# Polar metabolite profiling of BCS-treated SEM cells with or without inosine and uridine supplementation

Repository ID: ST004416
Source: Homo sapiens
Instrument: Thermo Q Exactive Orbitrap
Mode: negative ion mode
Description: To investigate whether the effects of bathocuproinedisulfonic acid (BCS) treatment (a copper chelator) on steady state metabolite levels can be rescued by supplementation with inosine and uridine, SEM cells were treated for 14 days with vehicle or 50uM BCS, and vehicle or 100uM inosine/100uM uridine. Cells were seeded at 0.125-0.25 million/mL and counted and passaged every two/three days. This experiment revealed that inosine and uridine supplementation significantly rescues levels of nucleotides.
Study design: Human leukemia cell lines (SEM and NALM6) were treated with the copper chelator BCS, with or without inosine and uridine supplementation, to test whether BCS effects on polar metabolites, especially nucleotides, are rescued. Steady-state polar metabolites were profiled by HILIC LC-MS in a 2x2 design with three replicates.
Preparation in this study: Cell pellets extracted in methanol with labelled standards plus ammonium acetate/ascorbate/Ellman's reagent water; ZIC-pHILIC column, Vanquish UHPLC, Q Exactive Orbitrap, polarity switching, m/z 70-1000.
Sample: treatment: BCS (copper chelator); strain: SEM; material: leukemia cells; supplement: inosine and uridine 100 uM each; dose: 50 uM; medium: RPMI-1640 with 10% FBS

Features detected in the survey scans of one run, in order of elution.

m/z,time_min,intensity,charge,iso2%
293.997,14.65,2.4e4,-,-
445.062,14.65,2.3e4,-,-
297.917,14.67,2.4e4,-,-
378.871,14.67,2.2e4,-,-
320.896,14.69,7.0e4,-,-
77.970,14.69,2.5e4,-,-
185.988,14.71,2.5e5,-,-
384.003,14.71,2.0e5,1,-
141.021,14.71,1.1e5,-,-
185.156,14.71,3.5e4,-,-
381.988,14.71,2.9e4,-,-
238.892,14.71,2.6e4,-,-
175.087,14.71,2.0e4,-,-
80.965,14.73,7.8e5,-,-
229.977,14.73,5.8e5,1,5
394.944,14.73,5.6e4,-,-
175.020,14.73,3.3e4,-,-
155.990,14.73,3.3e4,-,-
335.026,14.73,2.6e4,-,-
134.975,14.73,2.5e4,-,-
258.008,14.73,2.4e4,-,-
94.984,14.73,2.3e4,-,-
197.980,14.73,2.2e4,-,-
88.040,14.75,3.0e4,-,-
572.001,14.75,2.5e4,-,-
130.089,14.75,2.5e4,-,-
260.929,14.75,2.3e4,-,-
153.994,14.75,2.3e4,-,-
94.978,14.75,2.2e4,-,-
269.249,14.75,2.0e4,-,-
275.041,14.77,8.6e4,-,-
494.890,14.77,4.5e4,-,-
176.934,14.77,3.0e4,-,-
325.014,14.77,2.8e4,-,-
183.001,14.77,2.8e4,-,-
241.218,14.77,2.7e4,-,-
135.047,14.77,2.3e4,-,-
586.992,14.77,2.2e4,-,-
186.991,14.77,2.0e4,-,-
254.982,14.79,7.8e5,1,5
479.068,14.79,5.5e4,-,-
428.933,14.79,3.1e4,-,-
228.161,14.79,2.1e4,-,-
369.003,14.81,9.3e4,-,-
305.015,14.81,4.2e4,-,-
401.036,14.81,2.8e4,-,-
123.021,14.81,2.8e4,-,-
121.001,14.81,2.5e4,-,-
216.993,14.81,2.2e4,-,-
205.000,14.81,2.2e4,-,-
391.033,14.83,2.4e4,-,-
287.041,14.83,2.3e4,-,-
395.173,14.83,2.2e4,-,-
154.052,14.83,2.1e4,-,-
210.034,14.83,2.1e4,-,-
80.965,14.85,8.2e5,-,-
350.861,14.85,3.8e4,-,-
138.972,14.85,2.3e4,-,-
156.003,14.85,2.2e4,-,-
127.053,14.85,2.0e4,-,-
390.032,14.87,2.5e4,-,-
377.037,14.89,3.1e4,-,-
503.049,14.89,2.8e4,-,-
790.941,14.89,2.7e4,-,-
140.984,14.89,2.6e4,-,-
127.078,14.89,2.5e4,-,-
501.216,14.91,3.4e4,-,-
395.000,14.91,3.4e4,-,-
379.052,14.91,2.8e4,-,-
289.057,14.91,2.3e4,-,-
163.053,14.91,2.1e4,-,-
198.955,14.93,1.6e5,-,-
298.156,14.93,2.4e4,-,-
298.987,14.93,2.3e4,-,-
127.041,14.93,2.3e4,-,-
193.025,14.93,2.2e4,-,-
177.093,14.93,2.2e4,-,-
151.995,14.95,2.9e4,-,-
199.955,14.95,2.7e4,-,-
360.888,14.95,2.7e4,-,-
250.145,14.95,2.0e4,-,-
378.988,14.97,3.2e5,-,-
492.932,14.97,3.3e4,-,-
380.863,14.97,2.3e4,-,-
274.880,14.97,1.9e4,-,-
281.249,14.99,2.9e4,-,-
430.864,14.99,2.7e4,-,-
197.997,14.99,2.6e4,-,-
226.182,14.99,2.6e4,-,-
130.052,14.99,2.3e4,-,-
94.996,14.99,2.3e4,-,-
77.970,14.99,2.0e4,-,-
103.040,14.99,2.0e4,-,-
410.983,15.01,9.9e4,-,-
298.914,15.01,8.6e4,-,-
257.925,15.03,6.3e4,-,-
134.917,15.03,2.3e4,-,-
244.008,15.03,2.2e4,-,-
238.870,15.03,1.9e4,-,-
379.992,15.05,5.2e4,-,-
124.005,15.05,3.6e4,-,-
380.906,15.05,3.5e4,-,-
414.950,15.05,3.1e4,-,-
260.918,15.05,2.6e4,-,-
241.029,15.05,2.2e4,-,-
324.976,15.05,2.1e4,-,-
432.942,15.07,6.0e4,-,-
280.903,15.07,4.7e4,-,-
169.989,15.07,3.5e4,-,-
165.032,15.07,2.9e4,-,-
96.960,15.09,6.3e5,-,-
167.977,15.09,8.9e4,-,-
508.927,15.09,5.5e4,-,-
259.921,15.09,4.9e4,-,-
454.923,15.09,4.8e4,-,-
197.978,15.09,3.0e4,-,-
488.937,15.09,2.7e4,-,-
335.902,15.09,2.3e4,-,-
354.878,15.09,2.3e4,-,-
168.980,15.09,2.1e4,-,-
191.025,15.09,1.9e4,-,-
129.021,15.11,1.1e6,-,-
322.980,15.11,1.9e5,1,-
102.742,15.11,3.5e4,-,-
527.957,15.11,3.2e4,-,-
411.185,15.11,2.8e4,-,-
130.089,15.11,2.5e4,-,-
252.994,15.11,2.2e4,-,-
169.027,15.11,2.0e4,-,-
150.003,15.11,1.9e4,-,-
80.965,15.13,8.1e5,-,-
212.974,15.13,1.6e5,-,-
153.993,15.13,3.5e4,-,-
269.212,15.13,3.1e4,-,-
216.052,15.13,2.7e4,-,-
222.983,15.13,2.5e4,-,-
235.122,15.13,2.5e4,-,-
822.930,15.15,4.5e4,-,-
275.979,15.15,3.4e4,-,-
184.026,15.15,2.8e4,-,-
170.981,15.15,2.6e4,-,-
197.098,15.15,2.1e4,-,-
258.921,15.17,1.9e5,-,-
220.937,15.17,6.2e4,-,-
292.982,15.17,3.9e4,-,-
173.083,15.17,2.9e4,-,-
355.042,15.17,2.8e4,-,-
171.001,15.17,2.6e4,-,-
143.036,15.17,2.5e4,-,-
163.078,15.17,2.0e4,-,-
112.989,15.20,2.1e5,-,-
410.996,15.20,4.8e4,-,-
806.936,15.20,4.7e4,-,-
153.993,15.20,4.3e4,-,-
219.042,15.20,2.9e4,-,-
293.997,15.20,2.6e4,-,-
401.036,15.20,2.5e4,-,-
90.028,15.20,2.0e4,-,-
96.970,15.22,3.9e5,-,-
268.046,15.22,8.8e4,-,-
510.886,15.22,5.3e4,-,-
533.059,15.22,3.8e4,-,-
215.014,15.22,3.2e4,-,-
410.741,15.22,3.0e4,-,-
155.948,15.22,2.5e4,-,-
492.864,15.22,2.3e4,-,-
77.970,15.22,1.9e4,-,-
197.959,15.24,5.1e4,-,-
336.011,15.24,2.9e4,-,-
168.083,15.24,2.8e4,-,-
102.020,15.24,2.1e4,-,-
210.034,15.24,2.0e4,-,-
127.005,15.26,4.2e5,-,-
228.999,15.26,1.3e5,-,-
244.987,15.26,2.6e4,-,-
164.985,15.26,2.5e4,-,-
191.016,15.26,2.2e4,-,-
332.897,15.26,2.0e4,-,-
100.012,15.28,2.5e4,-,-
237.052,15.28,2.3e4,-,-
136.941,15.28,2.0e4,-,-
163.053,15.28,1.9e4,-,-
112.990,15.30,2.3e5,-,-
204.031,15.30,2.4e4,-,-
305.051,15.30,2.4e4,-,-
154.986,15.30,2.1e4,-,-
192.031,15.30,2.0e4,-,-
152.048,15.30,2.0e4,-,-
295.885,15.32,2.5e4,-,-
197.997,15.32,2.5e4,-,-
299.913,15.32,2.2e4,-,-
394.944,15.34,4.2e4,-,-
218.945,15.34,3.9e4,-,-
427.940,15.34,3.9e4,-,-
395.000,15.34,3.3e4,-,-
127.041,15.34,3.0e4,-,-
238.892,15.34,2.9e4,-,-
216.993,15.34,2.3e4,-,-
378.871,15.34,2.0e4,-,-
130.089,15.36,2.5e4,-,-
